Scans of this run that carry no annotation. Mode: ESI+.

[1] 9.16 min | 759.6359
mz 255.231 abund 12 | mz 283.206 abund 2 | mz 283.263 abund 100 | mz 284.265 abund 19 | mz 311.294 abund 9 | mz 757.568 abund 2

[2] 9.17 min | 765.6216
mz 151.151 abund 2 | mz 167.075 abund 2 | mz 283.258 abund 3 | mz 284.265 abund 4 | mz 285.275 abund 5 | mz 311.292 abund 3 | mz 312.296 abund 2 | mz 313.182 abund 1 | mz 368.138 abund 2 | mz 765.624 abund 100

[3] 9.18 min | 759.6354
mz 255.234 abund 14 | mz 283.264 abund 100 | mz 284.267 abund 26 | mz 311.297 abund 13 | mz 312.304 abund 3

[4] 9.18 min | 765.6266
mz 145.100 abund 1 | mz 151.074 abund 1 | mz 283.264 abund 1 | mz 285.281 abund 1 | mz 286.278 abund 1 | mz 311.292 abund 4 | mz 747.596 abund 1 | mz 747.627 abund 1 | mz 763.588 abund 1 | mz 765.626 abund 100

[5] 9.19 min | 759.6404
mz 227.203 abund 3 | mz 255.234 abund 13 | mz 256.224 abund 3 | mz 283.264 abund 100 | mz 284.268 abund 22 | mz 311.296 abund 29 | mz 312.309 abund 4

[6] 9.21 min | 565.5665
mz 165.089 abund 12 | mz 281.296 abund 26 | mz 282.280 abund 100 | mz 283.282 abund 15 | mz 299.304 abund 18 | mz 309.326 abund 19 | mz 310.311 abund 88 | mz 327.337 abund 22 | mz 562.529 abund 14 | mz 565.569 abund 70

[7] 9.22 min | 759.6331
mz 117.089 abund 2 | mz 255.231 abund 6 | mz 283.263 abund 100 | mz 284.265 abund 14 | mz 285.276 abund 3 | mz 311.294 abund 31 | mz 312.300 abund 4

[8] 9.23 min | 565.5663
mz 134.080 abund 19 | mz 281.297 abund 30 | mz 282.280 abund 100 | mz 283.283 abund 28 | mz 299.302 abund 24 | mz 309.330 abund 22 | mz 310.311 abund 96 | mz 311.314 abund 15 | mz 327.335 abund 34 | mz 565.568 abund 68

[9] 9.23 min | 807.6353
mz 283.267 abund 4 | mz 309.276 abund 4 | mz 535.263 abund 3 | mz 803.606 abund 4 | mz 803.670 abund 2 | mz 804.602 abund 5 | mz 804.695 abund 18 | mz 805.624 abund 4 | mz 805.704 abund 9 | mz 807.634 abund 100

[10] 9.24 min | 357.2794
mz 83.085 abund 13 | mz 133.104 abund 14 | mz 149.141 abund 17 | mz 161.131 abund 22 | mz 167.105 abund 13 | mz 229.195 abund 15 | mz 247.173 abund 18 | mz 275.199 abund 14 | mz 355.252 abund 23 | mz 357.282 abund 100

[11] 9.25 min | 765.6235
mz 283.264 abund 1 | mz 284.270 abund 1 | mz 311.294 abund 1 | mz 312.303 abund 1 | mz 762.667 abund 1 | mz 763.572 abund 1 | mz 765.624 abund 100

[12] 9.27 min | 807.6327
mz 227.200 abund 12 | mz 255.230 abund 15 | mz 283.266 abund 14 | mz 284.268 abund 6 | mz 311.289 abund 6 | mz 535.266 abund 4 | mz 803.616 abund 6 | mz 805.625 abund 6 | mz 805.699 abund 7 | mz 807.634 abund 100

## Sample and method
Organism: Homo sapiens
MS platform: maXis
Material: feces (swab extract)
Extract: 90% ethanol
Dataset: AMG 500 09202016
